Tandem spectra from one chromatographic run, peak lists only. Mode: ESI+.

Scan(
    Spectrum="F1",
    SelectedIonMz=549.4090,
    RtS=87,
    peak_list={133.0838: 269, 135.0887: 287, 184.0717: 1593, 185.0762: 385, 292.2316: 435, 405.2416: 492, 406.2493: 440, 531.3841: 738, 532.3791: 2959, 549.4074: 10000}
)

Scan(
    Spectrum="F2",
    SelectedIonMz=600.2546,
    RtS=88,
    peak_list={59.0620: 2375, 291.2257: 551, 479.1828: 5303, 482.5578: 426, 497.2140: 432, 502.3442: 435, 540.1995: 450, 540.2294: 425, 540.2570: 951, 600.2585: 10000}
)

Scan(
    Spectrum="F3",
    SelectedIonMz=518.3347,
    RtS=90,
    peak_list={71.0851: 247, 86.0962: 247, 104.1060: 574, 119.0879: 320, 146.9807: 3115, 184.0735: 289, 257.2440: 598, 313.2744: 4338, 459.2481: 10000, 516.6756: 242}
)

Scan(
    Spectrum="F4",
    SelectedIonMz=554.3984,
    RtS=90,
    peak_list={184.0740: 3374, 355.0678: 236, 371.1024: 322, 413.2705: 276, 478.3246: 718, 496.3373: 10000, 501.3940: 211, 519.3996: 1078, 537.4143: 765}
)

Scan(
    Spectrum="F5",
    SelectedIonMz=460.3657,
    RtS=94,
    peak_list={89.0595: 484, 121.0646: 606, 133.0848: 540, 165.0907: 703, 166.0940: 441, 248.2083: 483, 315.1749: 668, 316.1828: 2289, 317.1844: 3284, 443.3261: 10000}
)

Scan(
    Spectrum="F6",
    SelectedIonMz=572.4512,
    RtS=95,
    peak_list={88.1128: 2938, 184.0719: 10000, 185.0736: 3405, 186.0757: 1423, 478.2520: 1368, 497.3227: 930, 519.3956: 3963, 537.4233: 5642, 542.2830: 3884, 554.3420: 4910}
)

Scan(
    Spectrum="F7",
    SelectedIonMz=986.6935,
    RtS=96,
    peak_list={459.2469: 880, 496.3400: 2047, 518.3210: 10000, 519.3285: 443, 520.3190: 279, 546.3596: 316, 762.9758: 1501, 763.4797: 2039, 986.6975: 3799}
)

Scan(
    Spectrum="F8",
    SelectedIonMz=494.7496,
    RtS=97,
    peak_list={117.0103: 1498, 165.0332: 2991, 183.0395: 2018, 229.0064: 9878, 379.1169: 2074, 435.1634: 10000, 477.2121: 3955, 477.2346: 1396, 477.3070: 1862, 477.3610: 2793}
)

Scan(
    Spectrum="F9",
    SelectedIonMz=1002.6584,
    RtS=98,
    peak_list={104.1066: 83, 478.3303: 117, 496.3395: 1239, 518.3213: 324, 568.3177: 70, 754.9920: 237, 991.6172: 92, 991.6619: 1236, 999.4082: 123, 1002.6542: 10000}
)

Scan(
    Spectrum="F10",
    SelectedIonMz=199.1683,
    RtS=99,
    peak_list={57.9410: 2863, 69.0717: 10000, 71.0485: 1410, 98.9615: 4723, 98.9751: 7368, 111.1187: 8593, 142.0706: 1494, 157.9752: 8781, 158.0137: 3679, 175.9828: 2774}
)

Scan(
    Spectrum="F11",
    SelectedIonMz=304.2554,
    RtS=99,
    peak_list={55.0569: 535, 69.0717: 4661, 71.0507: 327, 111.1175: 10000, 199.1693: 9888, 287.2216: 2769}
)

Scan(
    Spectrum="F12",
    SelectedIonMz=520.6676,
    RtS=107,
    peak_list={104.1074: 2143, 124.9992: 951, 184.0728: 10000, 423.3778: 1014, 457.1972: 954, 461.2549: 1311, 502.3323: 2578, 502.3903: 3842, 503.3080: 1843, 503.3917: 1027}
)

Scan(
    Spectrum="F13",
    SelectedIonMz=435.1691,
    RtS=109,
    peak_list={82.9904: 1720, 117.0055: 4086, 147.0173: 1832, 159.0237: 476, 165.0307: 5820, 183.0378: 1533, 183.0470: 3065, 229.0026: 10000, 256.9666: 605, 379.1133: 8088}
)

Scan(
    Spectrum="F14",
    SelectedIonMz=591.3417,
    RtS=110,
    peak_list={176.0088: 450, 281.1606: 569, 436.1679: 531, 443.3561: 714, 447.3367: 179, 450.7490: 180, 478.0457: 556, 555.4544: 599, 573.4683: 1015, 591.3378: 10000}
)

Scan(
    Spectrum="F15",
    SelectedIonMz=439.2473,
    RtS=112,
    peak_list={135.0802: 511, 159.1180: 289, 161.1306: 268, 207.1032: 444, 263.1266: 576, 305.1754: 436, 319.1945: 10000, 337.2045: 2272, 379.2163: 1731, 439.2480: 3071}
)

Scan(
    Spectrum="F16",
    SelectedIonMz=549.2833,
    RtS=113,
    peak_list={59.0634: 1774, 104.1078: 244, 133.0616: 249, 184.0722: 1189, 235.1564: 206, 323.2861: 207, 324.2814: 362, 435.1747: 500, 489.3104: 212, 549.2847: 10000}
)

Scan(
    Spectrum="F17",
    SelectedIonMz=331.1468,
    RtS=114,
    peak_list={129.0683: 709, 149.0276: 710, 150.0272: 713, 220.1232: 10000, 235.1471: 7568, 237.1631: 1152, 281.1066: 1672, 299.1254: 1078, 313.1268: 1765, 331.1428: 4473}
)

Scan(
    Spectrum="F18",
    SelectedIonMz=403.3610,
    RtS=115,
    peak_list={133.0648: 270, 284.2771: 394, 343.1718: 1300, 343.1961: 6064, 385.3507: 919, 403.3582: 10000}
)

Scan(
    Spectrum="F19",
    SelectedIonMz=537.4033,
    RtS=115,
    peak_list={237.1625: 462, 319.1881: 739, 417.1628: 460, 436.1715: 878, 477.1825: 10000, 492.3440: 732, 493.3488: 643, 495.1867: 1432, 495.2077: 725, 520.4001: 1282}
)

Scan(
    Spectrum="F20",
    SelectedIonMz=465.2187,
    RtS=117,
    peak_list={119.0865: 2310, 131.0855: 1841, 167.0654: 1633, 220.1245: 5391, 223.1442: 2830, 235.1462: 10000, 237.1611: 6191, 259.0114: 2957, 331.1376: 3984, 331.1499: 3059}
)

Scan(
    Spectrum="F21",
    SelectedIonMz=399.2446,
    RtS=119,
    peak_list={59.0611: 567, 199.0777: 347, 256.9662: 2563, 299.1634: 426, 338.9647: 10000, 399.2487: 6636}
)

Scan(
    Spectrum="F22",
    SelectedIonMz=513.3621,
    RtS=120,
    peak_list={104.1068: 444, 184.0732: 1371, 185.0751: 685, 186.0764: 797, 187.0771: 202, 393.1805: 323, 457.1490: 10000, 495.3526: 1023, 513.3629: 8564}
)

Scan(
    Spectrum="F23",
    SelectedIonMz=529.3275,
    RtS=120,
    peak_list={104.1078: 1572, 304.9409: 407, 327.2881: 820, 433.2663: 862, 473.1241: 760, 492.2721: 632, 492.3445: 2434, 499.7869: 682, 527.6509: 476, 529.3285: 10000}
)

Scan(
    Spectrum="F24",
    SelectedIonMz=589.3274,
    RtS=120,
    peak_list={59.0624: 872, 485.1965: 10000, 529.3267: 6963, 571.4316: 3617, 589.3342: 6429}
)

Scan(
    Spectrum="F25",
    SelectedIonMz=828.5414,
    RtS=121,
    peak_list={104.1082: 441, 263.1270: 468, 510.3525: 586, 516.3604: 524, 531.2628: 1461, 531.2979: 399, 532.3541: 266, 548.3059: 1620, 548.3321: 405, 828.5339: 10000}
)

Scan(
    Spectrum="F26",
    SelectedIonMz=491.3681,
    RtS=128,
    peak_list={229.0035: 1816, 321.0283: 1318, 322.0351: 1227, 323.0349: 1693, 377.0885: 1203, 378.0962: 2522, 379.1000: 4172, 434.1515: 1855, 435.1606: 9209, 491.3679: 10000}
)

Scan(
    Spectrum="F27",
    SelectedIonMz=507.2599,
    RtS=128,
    peak_list={147.0205: 916, 321.0288: 2739, 322.0330: 2374, 336.1798: 1302, 377.0907: 4836, 378.0945: 8257, 433.1522: 2495, 434.1562: 10000, 489.2151: 564, 490.2182: 9546}
)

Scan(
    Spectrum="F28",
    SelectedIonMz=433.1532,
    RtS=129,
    peak_list={147.1146: 375, 215.1431: 552, 223.0505: 1228, 244.9978: 417, 271.2061: 976, 279.1142: 1135, 321.0280: 1598, 335.1756: 959, 377.0927: 3047, 433.1521: 10000}
)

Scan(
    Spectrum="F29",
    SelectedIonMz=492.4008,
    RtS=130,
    peak_list={251.0498: 5117, 251.2032: 898, 307.1063: 5576, 363.1717: 10000, 419.2317: 6245, 450.1443: 1031, 457.3712: 1039, 475.1989: 1412, 475.2942: 8452, 475.3638: 1501}
)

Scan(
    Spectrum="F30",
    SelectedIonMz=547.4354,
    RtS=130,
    peak_list={59.0629: 10000, 146.9836: 610, 341.2914: 826, 342.3116: 1847, 443.3140: 1143, 487.3052: 2362, 488.2848: 4668, 505.3118: 628, 529.4318: 1993, 547.4405: 3915}
)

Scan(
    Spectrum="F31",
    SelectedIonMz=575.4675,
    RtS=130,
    peak_list={323.2758: 1615, 411.1749: 1990, 429.1813: 2198, 453.1772: 1334, 515.3460: 1266, 539.4348: 1060, 543.4042: 945, 557.4253: 778, 557.4542: 4729, 575.4720: 10000}
)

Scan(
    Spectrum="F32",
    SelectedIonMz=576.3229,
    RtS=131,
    peak_list={88.1134: 2343, 119.0855: 1622, 133.0647: 199, 235.1490: 154, 263.1273: 632, 397.2002: 342, 411.1748: 307, 430.1826: 140, 531.2754: 2593, 576.3247: 10000}
)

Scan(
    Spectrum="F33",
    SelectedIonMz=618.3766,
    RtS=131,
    peak_list={88.1132: 2649, 119.0863: 78, 397.2009: 66, 531.2721: 138, 618.3770: 10000}
)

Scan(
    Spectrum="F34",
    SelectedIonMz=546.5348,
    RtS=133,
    peak_list={86.0972: 277, 146.9815: 2721, 341.3045: 4293, 487.2789: 10000}
)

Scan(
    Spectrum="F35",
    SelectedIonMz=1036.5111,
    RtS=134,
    peak_list={119.0850: 365, 307.1171: 215, 397.1966: 585, 411.1795: 350, 531.2704: 10000, 548.2967: 3569, 1036.5021: 2812}
)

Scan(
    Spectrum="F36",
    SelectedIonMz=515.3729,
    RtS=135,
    peak_list={247.1666: 2006, 265.1788: 2096, 273.1825: 1378, 291.1956: 686, 295.1856: 132, 411.1695: 545, 429.1859: 212, 456.3071: 574, 513.7139: 696, 515.3675: 10000}
)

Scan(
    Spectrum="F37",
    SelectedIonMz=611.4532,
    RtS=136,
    peak_list={279.2300: 767, 295.1936: 10000, 313.2047: 4490, 331.2145: 687, 355.2170: 790, 551.4333: 8325, 558.4579: 1114, 569.4449: 860, 576.4667: 2045, 594.4774: 1523}
)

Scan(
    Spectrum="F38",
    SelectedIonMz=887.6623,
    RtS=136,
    peak_list={571.1416: 249, 571.3146: 406, 631.4196: 10000, 649.4164: 266, 767.5353: 1193, 827.4414: 434, 827.5016: 1013, 827.5690: 1013, 843.4893: 455, 887.6515: 350}
)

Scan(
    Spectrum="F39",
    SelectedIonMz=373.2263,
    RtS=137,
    peak_list={119.0831: 356, 237.1484: 1006, 295.1946: 10000, 313.2006: 4189, 331.1454: 892, 338.2749: 2402, 355.2122: 2705, 356.1070: 925}
)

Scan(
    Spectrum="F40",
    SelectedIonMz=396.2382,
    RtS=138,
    peak_list={101.0597: 745, 113.1343: 1003, 149.0217: 10000, 157.9805: 508, 295.1954: 7427, 313.2017: 4941, 355.2240: 762, 379.1728: 1050, 379.2057: 2230, 379.2250: 525}
)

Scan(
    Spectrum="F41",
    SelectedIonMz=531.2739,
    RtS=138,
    peak_list={119.0856: 5156, 133.0646: 1124, 261.1083: 464, 263.1246: 477, 279.1183: 457, 307.1161: 559, 397.1988: 605, 411.1768: 1243, 471.3083: 247, 531.2734: 10000}
)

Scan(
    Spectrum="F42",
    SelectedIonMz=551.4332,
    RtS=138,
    peak_list={119.0855: 3784, 120.0882: 1259, 133.0649: 1270, 236.1542: 904, 237.1651: 3049, 238.1648: 2654, 295.1945: 5557, 313.2051: 2216, 534.2886: 10000, 551.4393: 2800}
)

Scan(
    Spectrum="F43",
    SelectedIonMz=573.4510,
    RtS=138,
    peak_list={256.9629: 731, 289.1451: 517, 317.1066: 696, 453.1817: 9155, 471.1929: 5571, 513.3254: 2347, 531.3448: 701, 537.4243: 1057, 555.4462: 1367, 573.4442: 10000}
)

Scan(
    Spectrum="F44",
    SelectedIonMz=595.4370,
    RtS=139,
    peak_list={245.2246: 319, 279.2309: 483, 391.3564: 678, 405.3772: 410, 435.3461: 536, 535.3751: 396, 559.4682: 2500, 560.4775: 912, 577.4795: 3394, 595.4319: 10000}
)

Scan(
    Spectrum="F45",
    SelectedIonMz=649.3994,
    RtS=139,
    peak_list={184.0716: 450, 393.1333: 526, 393.2341: 789, 589.4040: 643, 607.4149: 327, 649.4062: 10000}
)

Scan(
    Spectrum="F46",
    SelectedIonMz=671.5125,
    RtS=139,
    peak_list={295.1945: 8950, 313.2032: 4937, 355.2116: 1462, 543.3329: 1254, 551.4271: 10000, 569.4425: 1873, 611.3889: 1109, 611.4520: 3191, 633.4426: 956, 635.4526: 1050}
)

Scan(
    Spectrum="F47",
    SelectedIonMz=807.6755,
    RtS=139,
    peak_list={295.1950: 3018, 313.2050: 2306, 491.1384: 2708, 524.3702: 2610, 551.4339: 10000, 569.4366: 2333, 687.3912: 3203, 747.3296: 3340, 747.3775: 5342, 807.6740: 1852}
)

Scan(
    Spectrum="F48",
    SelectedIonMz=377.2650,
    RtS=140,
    peak_list={98.9770: 795, 196.9141: 458, 256.9633: 10000, 274.9782: 3171, 292.9818: 419, 295.1891: 561, 316.9835: 581, 317.0337: 581, 334.9925: 1046, 377.2693: 8901}
)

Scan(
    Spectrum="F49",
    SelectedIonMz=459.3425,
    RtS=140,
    peak_list={291.2174: 728, 295.1976: 733, 313.2025: 2267, 339.2367: 3932, 357.2445: 1614, 371.1837: 822, 417.3379: 2616, 459.3416: 10000}
)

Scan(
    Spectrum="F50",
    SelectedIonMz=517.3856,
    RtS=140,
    peak_list={237.1423: 974, 237.1627: 2983, 239.1605: 1887, 271.2088: 744, 321.2543: 648, 349.0573: 1182, 405.1192: 1508, 405.1360: 728, 461.1835: 7139, 517.3825: 10000}
)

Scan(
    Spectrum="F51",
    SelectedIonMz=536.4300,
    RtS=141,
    peak_list={104.1051: 3219, 205.1603: 4715, 235.1521: 5679, 237.1615: 5400, 281.0538: 6895, 329.2796: 3732, 347.2992: 5038, 501.3990: 3684, 507.3608: 4942, 519.4102: 10000}
)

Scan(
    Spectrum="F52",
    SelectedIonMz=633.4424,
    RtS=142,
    peak_list={184.0686: 101, 299.1321: 193, 335.2234: 136, 353.2053: 140, 355.1995: 560, 453.1697: 474, 471.1686: 322, 573.3020: 711, 617.4844: 369, 633.4430: 10000}
)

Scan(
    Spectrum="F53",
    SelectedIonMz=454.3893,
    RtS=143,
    peak_list={71.0868: 99, 85.0287: 870, 141.0872: 1050, 149.0228: 2395, 413.2668: 959, 419.2467: 241, 419.3461: 1086, 437.3473: 986, 454.3864: 10000}
)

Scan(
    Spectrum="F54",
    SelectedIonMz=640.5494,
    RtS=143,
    peak_list={184.0718: 3303, 434.1743: 2900, 524.2591: 3186, 524.3729: 2390, 525.3788: 8773, 577.4723: 4180, 580.2866: 6702, 595.4873: 5093, 623.2542: 4342, 640.5544: 10000}
)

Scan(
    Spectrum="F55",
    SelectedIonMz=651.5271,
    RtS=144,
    peak_list={59.0630: 814, 124.9994: 627, 184.0727: 10000, 185.0789: 4903, 369.2035: 479, 524.3066: 1141, 524.3487: 1141, 562.3013: 887, 651.5258: 5906}
)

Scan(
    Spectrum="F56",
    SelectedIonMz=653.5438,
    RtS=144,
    peak_list={59.0624: 1637, 184.0704: 129, 355.2034: 187, 373.1679: 288, 524.1548: 256, 524.3722: 190, 593.3041: 121, 636.2803: 512, 636.3055: 303, 653.5446: 10000}
)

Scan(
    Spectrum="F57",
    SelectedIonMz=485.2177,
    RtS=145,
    peak_list={223.0514: 2505, 279.1102: 859, 305.2338: 1796, 321.2079: 1842, 323.2411: 2112, 373.0907: 1985, 429.1448: 3193, 429.1650: 4917, 468.3712: 1483, 485.2168: 10000}
)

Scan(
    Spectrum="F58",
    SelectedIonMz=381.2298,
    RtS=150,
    peak_list={321.2098: 10000, 339.2199: 3010, 381.2340: 1048}
)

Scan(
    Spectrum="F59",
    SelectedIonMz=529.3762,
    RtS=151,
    peak_list={104.1065: 302, 321.2136: 1682, 339.2215: 1091, 426.2804: 1836, 469.2289: 1284, 469.3038: 963, 470.2995: 1606, 470.3170: 321, 527.6871: 340, 529.3804: 10000}
)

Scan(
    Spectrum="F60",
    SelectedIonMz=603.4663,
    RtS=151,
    peak_list={321.2097: 10000, 321.2584: 251, 323.2720: 735, 339.2200: 2959, 483.1832: 238, 603.4636: 7368}
)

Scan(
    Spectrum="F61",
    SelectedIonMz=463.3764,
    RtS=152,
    peak_list={163.1117: 172, 165.0907: 355, 321.2173: 265, 339.2245: 284, 403.2103: 5498, 417.3688: 157, 421.2355: 211, 427.3540: 1913, 445.3747: 136, 463.3761: 10000}
)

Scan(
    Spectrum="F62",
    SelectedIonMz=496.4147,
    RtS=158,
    peak_list={89.0638: 950, 133.0869: 1819, 184.0740: 3249, 283.1760: 4748, 443.3491: 1223, 443.3867: 3053, 478.3380: 2711, 478.3940: 1186, 479.3987: 6759, 496.4186: 10000}
)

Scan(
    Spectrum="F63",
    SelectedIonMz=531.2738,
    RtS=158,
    peak_list={91.0560: 236, 117.0725: 271, 119.0855: 6689, 133.0647: 1288, 235.1462: 390, 263.1279: 869, 307.1136: 727, 397.2013: 1043, 411.1817: 1029, 531.2720: 10000}
)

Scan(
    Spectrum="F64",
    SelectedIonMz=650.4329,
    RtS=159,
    peak_list={86.0981: 78, 184.0723: 2189, 352.1729: 393, 370.1960: 161, 641.3123: 424, 641.8163: 424, 643.3063: 106, 650.4311: 10000}
)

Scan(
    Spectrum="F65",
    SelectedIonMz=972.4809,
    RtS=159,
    peak_list={525.1776: 278, 581.2407: 1693, 637.3026: 10000, 654.3289: 2815, 972.4783: 1509}
)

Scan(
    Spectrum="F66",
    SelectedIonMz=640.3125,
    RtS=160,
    peak_list={338.0214: 253, 339.0395: 327, 394.0860: 366, 471.1147: 385, 527.1874: 1075, 528.1921: 1051, 583.2527: 1934, 584.2483: 4595, 584.2888: 333, 640.3126: 10000}
)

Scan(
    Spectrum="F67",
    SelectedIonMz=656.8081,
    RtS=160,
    peak_list={337.0250: 206, 526.1826: 519, 527.1848: 905, 582.2451: 1065, 583.2476: 4214, 637.3088: 362, 638.3093: 276, 639.3106: 10000}
)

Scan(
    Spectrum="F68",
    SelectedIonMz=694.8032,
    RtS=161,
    peak_list={353.2057: 451, 525.1744: 550, 579.5316: 10000, 581.2468: 4973, 634.4429: 6724, 637.3041: 4275, 656.2772: 1229, 677.5389: 999, 686.2895: 2766, 694.8026: 3235}
)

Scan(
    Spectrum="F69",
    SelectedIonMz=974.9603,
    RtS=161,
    peak_list={581.2424: 1639, 582.2457: 723, 637.3029: 10000, 638.3058: 3704, 639.3105: 2927, 640.3141: 1400, 654.3299: 1774, 655.3342: 740, 659.2844: 5957, 974.9545: 4773}
)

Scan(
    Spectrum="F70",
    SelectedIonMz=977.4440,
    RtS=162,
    peak_list={581.2520: 443, 582.2521: 372, 637.3024: 1329, 638.3093: 753, 639.3022: 628, 640.3193: 540, 659.2848: 10000, 660.2921: 855, 661.2880: 1016, 977.4365: 8311}
)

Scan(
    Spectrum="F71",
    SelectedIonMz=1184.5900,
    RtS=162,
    peak_list={119.0855: 266, 307.1175: 245, 397.2010: 520, 411.1784: 419, 531.2727: 10000, 548.2986: 1298, 637.3012: 691, 654.3336: 220, 1184.5925: 4414}
)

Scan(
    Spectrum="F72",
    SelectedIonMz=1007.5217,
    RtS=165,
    peak_list={88.1129: 498, 371.2376: 392, 581.2419: 1357, 637.3022: 10000, 638.3029: 746, 654.3294: 2266, 724.4084: 7305, 945.5065: 584, 947.5118: 2163, 1007.5151: 2107}
)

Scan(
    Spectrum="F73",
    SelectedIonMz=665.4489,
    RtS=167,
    peak_list={184.0724: 1935, 185.0782: 859, 337.0170: 966, 393.0816: 835, 525.1764: 1470, 581.2181: 1038, 581.2400: 3945, 629.3958: 673, 637.3203: 1039, 665.4390: 10000}
)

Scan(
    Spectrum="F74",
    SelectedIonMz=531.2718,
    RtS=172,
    peak_list={91.0561: 224, 119.0855: 5698, 133.0641: 1146, 135.0842: 202, 235.1490: 250, 263.1265: 1074, 307.1185: 638, 397.1986: 1119, 411.1778: 643, 531.2733: 10000}
)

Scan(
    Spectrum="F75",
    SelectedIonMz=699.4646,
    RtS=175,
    peak_list={219.1733: 10000, 231.1736: 5063, 552.3090: 727, 608.3604: 2170, 637.4109: 1442, 637.4440: 540, 637.4662: 690, 639.3163: 721, 639.4329: 2435, 699.4619: 8618}
)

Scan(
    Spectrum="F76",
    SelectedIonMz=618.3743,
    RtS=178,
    peak_list={88.0785: 401, 88.1119: 3747, 102.1274: 118, 119.0873: 445, 263.1389: 284, 337.2387: 892, 338.2365: 500, 531.2744: 493, 582.4465: 281, 618.3688: 10000}
)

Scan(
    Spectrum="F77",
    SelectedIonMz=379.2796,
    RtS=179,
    peak_list={119.0738: 354, 149.0225: 2212, 214.9538: 3718, 216.9486: 478, 232.9724: 247, 256.9631: 260, 256.9998: 520, 258.9374: 522, 258.9576: 587, 379.2774: 10000}
)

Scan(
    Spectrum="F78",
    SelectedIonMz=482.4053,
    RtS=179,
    peak_list={89.0606: 3430, 133.0827: 932, 206.1916: 1160, 212.0242: 1176, 229.0269: 2445, 239.1436: 2081, 283.1729: 10000, 429.3626: 7812, 447.3924: 7119, 465.3827: 1742}
)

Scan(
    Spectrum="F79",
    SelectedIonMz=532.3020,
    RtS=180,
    peak_list={119.0853: 10000, 120.0882: 3749, 133.0628: 2758, 237.1627: 4371, 263.1301: 1416, 264.1313: 1363, 279.1220: 1029, 398.1992: 1860, 412.1839: 1319, 532.2976: 2695}
)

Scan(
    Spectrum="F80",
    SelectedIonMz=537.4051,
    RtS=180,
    peak_list={181.0022: 578, 211.0190: 2871, 215.0797: 455, 229.0276: 1495, 274.9886: 1696, 355.0634: 1040, 371.0905: 827, 372.9442: 461, 481.1532: 10000, 537.4011: 1272}
)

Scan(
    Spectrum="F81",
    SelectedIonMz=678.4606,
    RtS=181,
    peak_list={133.0654: 299, 177.0903: 1085, 184.0723: 1899, 369.3519: 295, 495.0644: 213, 617.4576: 95, 618.3557: 191, 618.4504: 191, 661.2850: 99, 678.4645: 10000}
)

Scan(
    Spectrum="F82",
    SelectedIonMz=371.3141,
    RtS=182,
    peak_list={59.0624: 1588, 73.0495: 1201, 235.2117: 862, 250.9559: 874, 266.9966: 5410, 268.2664: 1381, 268.9763: 1036, 281.0494: 1412, 285.0098: 1422, 355.0687: 10000}
)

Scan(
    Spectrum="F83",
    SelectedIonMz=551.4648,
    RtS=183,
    peak_list={119.0846: 1937, 119.0992: 646, 120.0886: 649, 178.0932: 526, 387.0226: 1165, 401.3492: 1186, 515.4304: 1792, 533.4678: 8657, 534.2800: 10000, 534.3122: 456}
)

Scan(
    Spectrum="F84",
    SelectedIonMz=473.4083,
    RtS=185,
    peak_list={189.1078: 745, 438.2429: 1135, 455.3658: 1157, 455.4001: 8290, 473.4033: 10000}
)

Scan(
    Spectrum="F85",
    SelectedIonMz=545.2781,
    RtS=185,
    peak_list={98.9868: 306, 131.0238: 352, 133.0993: 710, 183.0436: 1532, 228.9999: 1913, 229.0137: 699, 379.1143: 1948, 435.1682: 10000, 545.2762: 5342}
)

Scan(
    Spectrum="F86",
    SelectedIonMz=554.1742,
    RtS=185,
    peak_list={207.0318: 959, 223.0631: 3098, 225.0456: 643, 266.9968: 2460, 281.0508: 3093, 285.0092: 721, 297.0803: 792, 355.0679: 9878, 371.0990: 10000, 554.1697: 1500}
)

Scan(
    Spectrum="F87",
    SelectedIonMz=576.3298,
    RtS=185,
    peak_list={119.0837: 3088, 133.0649: 1327, 251.2162: 643, 263.1245: 847, 307.1200: 2489, 411.1866: 549, 433.1450: 563, 531.2699: 10000, 576.3373: 6099}
)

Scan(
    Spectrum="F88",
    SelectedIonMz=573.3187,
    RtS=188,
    peak_list={119.0855: 933, 133.0999: 500, 133.1043: 550, 161.1310: 4703, 229.0641: 525, 263.1376: 563, 397.2012: 1383, 411.1703: 1846, 439.2469: 909, 573.3176: 10000}
)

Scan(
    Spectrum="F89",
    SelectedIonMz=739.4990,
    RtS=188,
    peak_list={184.0793: 210, 219.1684: 379, 303.1624: 242, 303.1829: 323, 521.3251: 726, 679.3127: 403, 679.5151: 403, 739.4895: 10000}
)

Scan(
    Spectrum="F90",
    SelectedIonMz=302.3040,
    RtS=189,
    peak_list={171.1181: 3500, 203.1728: 5086, 231.1774: 9490, 239.2082: 4137, 267.1687: 5831, 267.1952: 10000, 267.2518: 5831, 284.9571: 5271, 285.1807: 8282, 285.2058: 4518}
)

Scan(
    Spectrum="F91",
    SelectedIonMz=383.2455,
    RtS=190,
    peak_list={98.9782: 257, 323.2237: 10000, 341.2356: 5103, 359.2490: 408}
)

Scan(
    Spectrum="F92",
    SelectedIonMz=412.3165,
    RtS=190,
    peak_list={57.0744: 571, 69.0743: 314, 89.0624: 1426, 149.0228: 461, 275.2560: 5483, 352.3145: 10000, 395.2525: 1501, 395.2918: 751}
)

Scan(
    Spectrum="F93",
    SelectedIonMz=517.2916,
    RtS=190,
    peak_list={119.0848: 10000, 131.0838: 746, 220.1316: 726, 235.1490: 3804, 237.1640: 1882, 355.2021: 1229, 369.1764: 626, 397.2021: 3574, 457.2843: 1394, 517.2953: 5747}
)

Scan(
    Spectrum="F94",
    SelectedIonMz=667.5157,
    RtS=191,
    peak_list={309.2099: 2007, 323.2253: 3579, 327.2182: 798, 341.2356: 2040, 359.2443: 248, 383.2500: 649, 607.4944: 2695, 625.5139: 383, 649.5112: 322, 667.5157: 10000}
)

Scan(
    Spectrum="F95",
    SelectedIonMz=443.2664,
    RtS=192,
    peak_list={309.2099: 5879, 323.2249: 10000, 327.2260: 3188, 341.2354: 5078, 359.2500: 411, 383.2390: 1508, 383.2534: 1993, 383.2917: 425, 443.2654: 5679}
)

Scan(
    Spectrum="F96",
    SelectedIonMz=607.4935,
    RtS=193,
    peak_list={165.0916: 972, 323.2230: 10000, 341.2328: 5488, 359.2546: 717, 430.3875: 980, 431.3768: 3098, 607.4973: 8267}
)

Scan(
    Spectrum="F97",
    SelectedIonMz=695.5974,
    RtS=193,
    peak_list={350.3042: 221, 351.3072: 10000, 355.2141: 265, 635.4546: 1541, 695.5976: 1550}
)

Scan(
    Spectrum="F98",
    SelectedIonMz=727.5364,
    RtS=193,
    peak_list={309.2099: 1543, 323.2253: 758, 327.2197: 615, 341.2345: 312, 383.2466: 719, 443.2660: 2593, 607.4948: 696, 667.5153: 10000, 685.5285: 406, 727.5430: 838}
)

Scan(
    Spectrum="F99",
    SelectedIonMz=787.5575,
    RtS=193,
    peak_list={309.2086: 1659, 327.2196: 619, 383.2448: 955, 401.2575: 631, 443.2672: 10000, 635.4925: 873, 653.5054: 972, 667.5180: 2086, 727.5356: 4490, 787.5560: 9336}
)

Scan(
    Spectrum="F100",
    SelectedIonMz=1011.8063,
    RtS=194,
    peak_list={309.2090: 433, 383.2468: 241, 401.2559: 242, 635.4893: 373, 653.4977: 360, 667.5160: 10000, 685.5227: 543, 727.5364: 1506, 951.7869: 300, 1011.8088: 8994}
)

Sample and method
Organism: Homo sapiens
Time: visit 3
Clinical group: metabolic syndrome
Material: plasma
Project: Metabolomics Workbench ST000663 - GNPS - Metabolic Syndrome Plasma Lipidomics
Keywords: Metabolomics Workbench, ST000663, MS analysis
